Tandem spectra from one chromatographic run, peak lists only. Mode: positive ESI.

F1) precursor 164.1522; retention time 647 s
135.1031, 100.00; 134.0952, 78.56; 120.0816, 21.74; 148.1119, 20.89; 136.1083, 20.13; 149.1202, 20.02; 121.0884, 10.33; 107.0899, 7.10; 93.0697, 6.46; 162.1236, 6.46; 132.0707, 6.35; 106.0693, 5.60; 107.0732, 5.60; 119.0717, 5.06; 147.0899, 4.74; 137.0665, 4.52; 134.8919, 4.09; 135.1533, 3.98

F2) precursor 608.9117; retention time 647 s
336.9259, 100.00; 200.9537, 72.51; 226.9498, 54.93; 404.9131, 48.14; 430.9128, 22.53; 325.1605, 20.68; 540.8969, 20.06; 265.9641, 19.45; 311.0202, 19.14; 571.5199, 18.82; 338.9678, 18.21; 541.2349, 17.90; 266.9684, 17.59; 540.2672, 17.29; 294.9444, 16.98; 379.9146, 16.36; 174.9492, 15.43; 472.9077, 15.43

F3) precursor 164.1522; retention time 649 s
135.1042, 100.00; 134.0956, 76.27; 148.1088, 26.20; 149.1184, 25.51; 120.0818, 24.10; 121.0866, 18.38; 106.0642, 7.53; 136.1065, 7.43; 93.0641, 6.48; 118.0641, 6.29; 133.0724, 6.29; 150.1275, 6.19; 147.1023, 6.09; 107.0791, 5.71; 117.0688, 5.52; 119.0616, 5.24; 146.1008, 5.14; 104.0500, 4.76

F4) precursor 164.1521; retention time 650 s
135.1041, 100.00; 134.0965, 73.58; 148.1100, 24.05; 120.0798, 23.94; 149.1198, 18.20; 136.1066, 15.39; 162.1269, 7.08; 131.0737, 6.85; 154.0698, 6.74; 120.1010, 6.40; 133.0888, 6.40; 150.1248, 6.40; 121.9335, 5.95; 121.0878, 5.84; 117.0605, 5.62; 122.0973, 5.62; 132.0782, 5.28; 107.0682, 4.50

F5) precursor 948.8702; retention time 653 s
226.9525, 100.00; 430.9243, 28.78; 676.8774, 20.70; 472.9033, 20.46; 540.8801, 20.46; 719.8906, 19.70; 158.9710, 18.95; 420.8726, 14.39; 509.2445, 14.14; 609.2648, 14.14; 294.9626, 13.89; 556.8633, 13.89; 381.2905, 13.64; 200.9527, 13.38; 610.8229, 13.38; 677.8528, 13.38; 265.9611, 12.62; 476.7220, 12.37

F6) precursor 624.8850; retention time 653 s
226.9512, 100.00; 216.9246, 34.38; 158.9625, 33.52; 200.9518, 27.88; 243.9455, 20.85; 218.1131, 20.28; 498.9140, 19.15; 554.8832, 18.59; 434.8788, 17.19; 252.1354, 16.33; 421.1339, 16.33; 219.9244, 16.05; 391.9104, 16.05; 205.1070, 15.77; 558.4518, 15.49; 622.4365, 15.49; 228.9491, 14.37; 339.1250, 14.37

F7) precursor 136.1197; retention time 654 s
121.0885, 100.00; 120.0801, 59.03; 106.0638, 22.91; 134.0977, 13.65; 122.0917, 11.82; 118.0646, 8.81; 103.0530, 5.80; 107.0701, 5.23; 91.0530, 4.72; 119.0727, 3.01

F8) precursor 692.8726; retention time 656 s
226.9516, 100.00; 216.9214, 45.34; 158.9660, 38.75; 294.9418, 35.13; 336.9316, 30.93; 200.9523, 29.74; 352.9072, 24.02; 354.9055, 23.43; 362.9174, 22.52; 244.0942, 18.62; 265.9671, 16.82; 298.9091, 16.82; 542.8852, 16.21; 622.8076, 15.61; 285.9199, 15.32; 482.2817, 15.32; 286.9269, 15.01; 333.9509, 14.42

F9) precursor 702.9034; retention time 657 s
226.9514, 100.00; 362.9256, 44.95; 158.9626, 29.76; 294.9362, 22.01; 430.9153, 21.28; 227.9570, 13.12; 332.1409, 6.30; 373.1555, 6.30; 477.2580, 6.09; 346.1628, 5.99; 634.8673, 5.89; 499.8983, 5.58; 524.8625, 5.58; 90.9742, 5.47; 682.1404, 5.47; 504.8719, 5.37; 432.9052, 5.27; 460.0084, 5.27

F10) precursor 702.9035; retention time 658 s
226.9508, 100.00; 362.9264, 21.15; 430.9182, 14.82; 158.9647, 11.76; 294.9375, 10.37; 227.9524, 7.17; 276.9386, 3.83; 270.9836, 3.76; 430.0497, 3.76; 228.9572, 3.62; 332.2178, 3.62; 139.0353, 3.48; 364.9373, 3.48; 504.8593, 3.48; 163.1108, 3.27; 570.8729, 3.27; 233.1926, 3.20; 283.2202, 3.20

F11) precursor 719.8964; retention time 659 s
226.9501, 100.00; 129.9885, 38.62; 446.9072, 34.99; 158.9646, 31.35; 447.9061, 28.71; 430.9211, 27.73; 243.9374, 24.76; 468.8315, 24.10; 258.9072, 23.77; 200.9552, 23.44; 311.9250, 21.45; 227.9593, 20.46; 218.9124, 20.13; 366.2266, 19.80; 404.9190, 19.47; 464.9184, 19.47; 123.0386, 19.14; 339.9635, 19.14

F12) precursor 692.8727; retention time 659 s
226.9515, 100.00; 200.9551, 26.54; 472.8953, 23.74; 421.9004, 22.90; 216.9249, 22.35; 336.9259, 20.67; 220.0918, 17.87; 570.8586, 17.60; 548.8640, 17.32; 489.3432, 16.48; 294.9386, 15.92; 215.1128, 15.64; 352.8974, 15.64; 378.9182, 15.37; 178.0607, 15.09; 341.1351, 15.09; 530.5923, 14.81; 395.1422, 14.53

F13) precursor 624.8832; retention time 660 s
226.9530, 100.00; 218.9189, 39.11; 362.9247, 32.25; 200.9552, 30.74; 267.1544, 21.79; 352.9037, 20.00; 269.9625, 18.81; 422.8846, 17.91; 554.4559, 17.31; 478.8388, 17.02; 265.9580, 16.71; 307.1895, 16.71; 354.9021, 16.13; 235.1392, 15.22; 281.2816, 14.33; 294.9451, 14.33; 216.9238, 14.03; 337.9345, 13.73

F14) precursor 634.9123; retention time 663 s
226.9508, 100.00; 158.9632, 27.08; 362.9230, 11.00; 294.9339, 7.69; 228.9508, 7.50; 216.9268, 5.79; 227.9583, 5.72; 363.9358, 4.83; 233.1217, 4.00; 365.3039, 3.81; 366.9046, 3.75; 391.2416, 3.56; 457.3138, 3.24; 571.2842, 3.11; 211.1027, 3.05

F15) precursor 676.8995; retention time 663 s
336.9254, 100.00; 404.9181, 80.22; 401.9376, 24.88; 265.9604, 24.15; 226.9507, 21.46; 270.9739, 17.81; 305.1399, 17.08; 405.2008, 16.59; 675.3578, 15.12; 272.9971, 14.88; 309.9843, 14.88; 587.2052, 14.64; 241.1447, 14.15; 242.9312, 14.15; 530.8605, 13.66; 423.2937, 13.17; 447.9102, 13.17; 200.9558, 12.93

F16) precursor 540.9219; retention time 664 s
200.9523, 100.00; 226.9489, 18.92; 245.0738, 18.38; 270.9689, 13.88; 179.0768, 12.43; 237.1383, 10.09; 221.1556, 9.73; 158.9637, 9.37; 181.0825, 9.19; 197.0743, 9.19; 336.9423, 9.19; 362.9313, 9.19; 249.1596, 9.01; 266.9809, 8.65; 377.8878, 8.47; 538.2515, 8.47; 129.9860, 8.29; 359.2780, 8.11

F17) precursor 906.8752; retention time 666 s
430.9142, 100.00; 226.9510, 43.24; 362.9284, 43.09; 498.8957, 18.87; 294.9378, 11.82; 702.8666, 10.95; 431.9190, 10.23; 566.8936, 10.23; 728.7968, 10.23; 634.8726, 10.09; 635.9036, 9.66; 443.9416, 9.51; 221.1832, 9.37; 692.8828, 9.08; 499.9150, 8.36; 161.0184, 8.07; 227.9545, 8.07; 319.2596, 8.07

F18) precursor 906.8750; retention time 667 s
226.9505, 100.00; 430.9121, 75.05; 362.9226, 74.37; 498.9046, 72.71; 566.8817, 50.59; 158.9705, 27.29; 634.8813, 23.77; 702.8704, 21.64; 635.8834, 18.82; 270.9890, 17.65; 431.9157, 16.71; 200.9483, 16.24; 363.9215, 16.00; 350.2628, 15.76; 630.0977, 14.59; 402.9095, 13.42; 750.7917, 12.94; 472.9073, 12.24

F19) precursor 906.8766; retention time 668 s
430.9106, 100.00; 226.9501, 72.31; 634.8771, 36.16; 362.9260, 34.72; 498.8994, 25.42; 566.8906, 21.69; 431.9090, 17.57; 702.8530, 17.15; 294.9370, 16.11; 838.8610, 15.70; 432.9203, 14.47; 637.9327, 13.43; 716.8326, 12.81; 158.9616, 11.78; 624.8658, 11.57; 227.9482, 11.36; 506.4187, 11.16; 542.4269, 11.16

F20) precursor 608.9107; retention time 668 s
200.9489, 100.00; 265.9578, 26.78; 226.9491, 22.13; 158.9667, 18.80; 135.0021, 17.97; 488.8519, 12.31; 607.4062, 11.98; 379.9201, 11.48; 606.4104, 11.32; 140.9914, 10.82; 235.1250, 10.82; 249.0989, 10.82; 129.9916, 10.31; 268.9372, 10.15; 408.8902, 10.15; 203.0722, 9.99; 132.9832, 9.65; 337.9720, 9.48

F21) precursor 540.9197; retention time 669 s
200.9489, 100.00; 129.9829, 23.19; 432.2456, 15.99; 221.9783, 15.09; 135.0010, 13.96; 158.9624, 13.06; 243.9386, 12.61; 539.2657, 12.16; 135.0507, 11.94; 509.2576, 11.04; 201.9526, 10.14; 270.9718, 9.69; 486.8298, 8.78; 172.1090, 8.56; 503.4850, 8.56; 174.9456, 8.33; 226.9520, 8.11; 265.9565, 8.11

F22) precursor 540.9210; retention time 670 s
200.9517, 100.00; 226.9519, 24.66; 129.9863, 23.30; 134.9995, 22.62; 158.9639, 17.42; 197.9762, 15.38; 265.9615, 15.38; 307.9531, 12.89; 339.1604, 11.99; 268.9393, 11.77; 230.9313, 10.63; 252.8776, 10.18; 390.8576, 9.73; 266.9781, 9.05; 164.0756, 8.83; 305.1064, 8.37; 382.1872, 8.37; 467.3762, 7.92

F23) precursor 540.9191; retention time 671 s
200.9539, 100.00; 226.9522, 42.65; 135.0035, 30.66; 158.9645, 30.66; 467.3698, 12.72; 230.9290, 12.47; 151.0635, 12.22; 414.2644, 12.22; 270.9779, 11.97; 252.8693, 10.97; 181.0890, 10.47; 292.1871, 10.47; 198.9801, 10.22; 268.9406, 9.97; 388.1846, 9.72; 375.3373, 9.48; 520.5710, 9.23; 448.8582, 8.73

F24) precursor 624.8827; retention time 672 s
226.9533, 100.00; 430.9090, 29.69; 216.9254, 28.74; 362.9345, 22.33; 336.9286, 21.85; 353.9117, 20.67; 420.8884, 20.19; 354.8971, 19.24; 498.9278, 16.63; 352.8972, 15.92; 284.9150, 15.20; 135.0059, 14.97; 367.2612, 14.49; 489.2355, 14.49; 421.8922, 14.26; 227.9536, 13.78; 268.9373, 13.31; 216.1280, 13.06

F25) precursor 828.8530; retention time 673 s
226.9501, 100.00; 624.8562, 27.78; 421.8973, 23.80; 294.9371, 23.55; 558.8643, 22.22; 489.9036, 19.31; 430.9164, 18.79; 472.9107, 18.52; 488.8871, 18.25; 556.9517, 17.72; 197.9870, 16.93; 490.8804, 16.93; 746.8195, 16.93; 692.8616, 16.66; 692.8224, 16.41; 716.8384, 15.08; 297.0371, 14.55; 336.9224, 14.55

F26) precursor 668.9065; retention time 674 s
226.9538, 100.00; 430.9134, 31.74; 294.9526, 23.39; 158.9650, 22.19; 462.8706, 20.29; 294.9442, 18.62; 356.0014, 16.47; 572.8399, 15.04; 185.1173, 14.56; 362.9172, 14.32; 466.0961, 13.60; 666.5930, 13.37; 431.9183, 12.89; 228.9611, 12.41; 396.0537, 11.46; 609.4064, 11.22; 379.9155, 10.98; 398.9105, 10.98

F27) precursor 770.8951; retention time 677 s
226.9521, 100.00; 362.9260, 60.35; 430.9138, 50.93; 294.9401, 36.38; 431.9195, 13.55; 364.9308, 12.55; 566.9005, 10.16; 295.9506, 8.91; 634.8812, 8.78; 403.1904, 7.90; 158.9650, 7.15; 498.8973, 7.15; 218.9127, 7.03; 227.9525, 7.03; 150.1299, 6.90; 373.1184, 6.40; 366.2308, 6.27; 767.7114, 6.27

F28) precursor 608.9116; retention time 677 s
200.9531, 100.00; 226.9519, 32.59; 265.9638, 27.15; 158.9634, 16.05; 304.9747, 15.06; 375.9416, 15.06; 268.9298, 14.56; 474.9495, 14.56; 569.3931, 14.56; 135.0104, 13.83; 310.9468, 13.83; 243.9437, 13.09; 336.9305, 13.09; 379.9615, 13.09; 165.0919, 12.84; 408.9051, 12.84; 605.4081, 12.60; 294.9493, 12.35

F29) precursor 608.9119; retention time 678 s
200.9530, 100.00; 226.9522, 29.08; 135.0001, 19.02; 158.9589, 18.65; 277.2267, 14.62; 336.9278, 14.26; 545.2748, 14.07; 250.9569, 11.52; 301.1631, 11.15; 605.4267, 11.15; 275.1563, 10.97; 243.9489, 10.60; 129.9875, 10.42; 273.1363, 10.24; 379.2862, 10.05; 123.0319, 9.51; 271.9831, 9.33; 265.9532, 9.14

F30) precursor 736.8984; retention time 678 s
226.9524, 100.00; 462.8693, 28.96; 362.9224, 28.61; 394.8969, 26.56; 530.8644, 24.83; 336.9172, 24.49; 430.9138, 22.41; 498.9091, 22.41; 733.1640, 20.69; 242.9229, 19.65; 636.9161, 19.31; 634.9388, 18.62; 158.9604, 18.27; 474.9574, 17.93; 702.8781, 17.93; 532.8652, 17.59; 270.9764, 17.24; 465.2267, 17.24

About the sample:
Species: Acropora yongei
Instrument: maXis
Material: coral tissue extract
Extract: 70% methanol
Method: C18 UPLC, positive ESI, maXis Q-TOF
Dataset: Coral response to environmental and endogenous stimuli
